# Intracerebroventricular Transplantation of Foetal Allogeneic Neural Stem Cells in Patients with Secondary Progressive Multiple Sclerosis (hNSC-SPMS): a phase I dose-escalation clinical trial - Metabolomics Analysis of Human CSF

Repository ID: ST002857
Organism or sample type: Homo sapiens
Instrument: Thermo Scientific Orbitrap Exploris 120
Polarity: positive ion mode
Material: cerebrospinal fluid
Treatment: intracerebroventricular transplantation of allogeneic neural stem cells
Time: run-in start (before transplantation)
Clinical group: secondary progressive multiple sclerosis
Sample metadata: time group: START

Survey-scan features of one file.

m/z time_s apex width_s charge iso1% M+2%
676.8649 227 3.4e5 2 - - -
692.8344 227 2.9e5 1 - - -
624.8478 227 2.8e5 1 - - -
828.8107 227 2.3e5 1 - - -
610.1848 227 2.3e5 4 1 56 -
218.9197 227 2.3e5 1 - - -
760.8241 227 2.1e5 1 - - -
736.8577 227 2.1e5 1 - - -
140.0681 227 1.4e5 2 - - -
812.8390 227 1.2e5 2 - - -
422.8821 227 1.2e5 1 - - -
284.9102 227 1.2e5 1 - - -
615.1396 227 9.6e4 2 - - -
293.2087 227 9.1e4 2 - - -
83.0605 227 7.3e5 1 - - -
101.0711 227 4.0e5 1 - - -
87.0918 227 3.9e5 1 - - -
948.8149 227 1.7e5 1 - - -
105.0425 227 1.4e5 2 - - -
190.0713 227 1.3e5 1 - - -
590.2675 227 1.3e5 2 - - -
811.6026 227 8.0e4 1 - - -
629.1954 227 5.1e5 5 - - -
487.1093 227 4.7e5 3 - - -
630.1924 227 3.9e5 5 1 32 -
538.1448 227 3.9e5 2 1 48 -
945.2004 227 3.6e5 1 1 75 82
213.1418 227 3.5e5 1 - - -
130.1591 227 2.9e5 3 - - -
536.1654 227 2.3e5 3 1 56 -
413.8850 227 2.1e5 1 - - -
242.9256 227 1.8e5 1 - - -
317.9028 227 1.8e5 1 - - -
481.8726 227 1.7e5 1 - - -
521.1186 227 1.6e5 4 - - -
118.1228 227 1.6e5 2 - - -
345.8976 227 1.5e5 1 - - -
100.1123 227 1.3e5 2 - - -
549.8601 227 1.2e5 1 - - -
833.6507 227 1.1e5 2 - - -
249.9153 227 1.1e5 1 - - -
446.8879 227 9.9e4 1 - - -
703.2146 227 6.0e4 2 - - -
230.1400 228 7.2e5 1 - - -
105.9536 228 4.3e5 1 - - -
649.1244 228 4.2e5 1 1 58 41
145.9794 228 2.8e5 1 - - -
644.8321 228 2.5e5 1 - - -
709.1676 228 1.8e5 2 - - -
150.1277 228 1.6e5 1 - - -
259.1636 228 1.3e5 2 - - -
94.5456 228 5.7e5 2 - - -
209.9460 228 5.5e5 2 - - -
123.0404 228 4.6e5 2 - - -
354.9320 228 3.4e5 2 - - -
391.0909 228 3.0e5 2 - - -
450.8249 228 2.9e5 1 - - -
114.5585 228 2.7e5 1 - - -
206.0181 228 2.1e5 4 - - -
133.0316 228 1.8e5 3 - - -
575.1058 228 1.3e5 1 - - -
221.9938 228 1.2e5 2 - - -
185.9834 228 6.9e5 2 - - -
132.0352 228 6.2e5 3 - - -
167.9863 228 5.6e5 2 - - -
95.0441 228 5.4e5 1 - - -
409.0646 228 5.3e5 1 2 69 -
83.5359 228 4.0e5 2 - - -
355.8762 228 3.5e5 2 - - -
332.9112 228 3.3e5 1 - - -
113.5185 228 3.2e5 1 - - -
78.9990 228 3.1e5 3 - - -
118.0290 228 3.0e5 2 - - -
314.8498 228 2.3e5 2 - - -
307.8998 228 2.2e5 1 - - -
208.0152 228 1.9e5 2 - - -
228.0075 228 1.8e5 2 - - -
813.6852 228 1.3e5 2 - - -
100.0141 228 7.3e5 3 - - -
327.9185 228 6.0e5 1 - - -
271.9165 228 5.5e5 2 - - -
226.0121 228 5.4e5 2 - - -
101.5090 228 5.1e5 4 - - -
112.5166 228 4.9e5 2 - - -
421.7715 228 4.6e5 3 2 55 -
133.5300 228 4.3e5 2 - - -
119.5281 228 4.2e5 4 - - -
108.5177 228 4.1e5 2 - - -
142.9912 228 3.6e5 2 - - -
185.9969 228 3.5e5 2 - - -
157.9885 228 3.5e5 2 - - -
130.0349 228 3.3e5 2 - - -
291.8849 228 3.3e5 1 - - -
145.9544 228 3.1e5 2 - - -
154.4856 228 3.0e5 1 - - -
101.0103 228 3.0e5 2 - - -
187.9813 228 2.0e5 2 - - -
399.0797 228 1.9e5 1 - - -
484.2682 228 1.4e5 2 - - -
297.8798 229 6.8e5 2 - - -
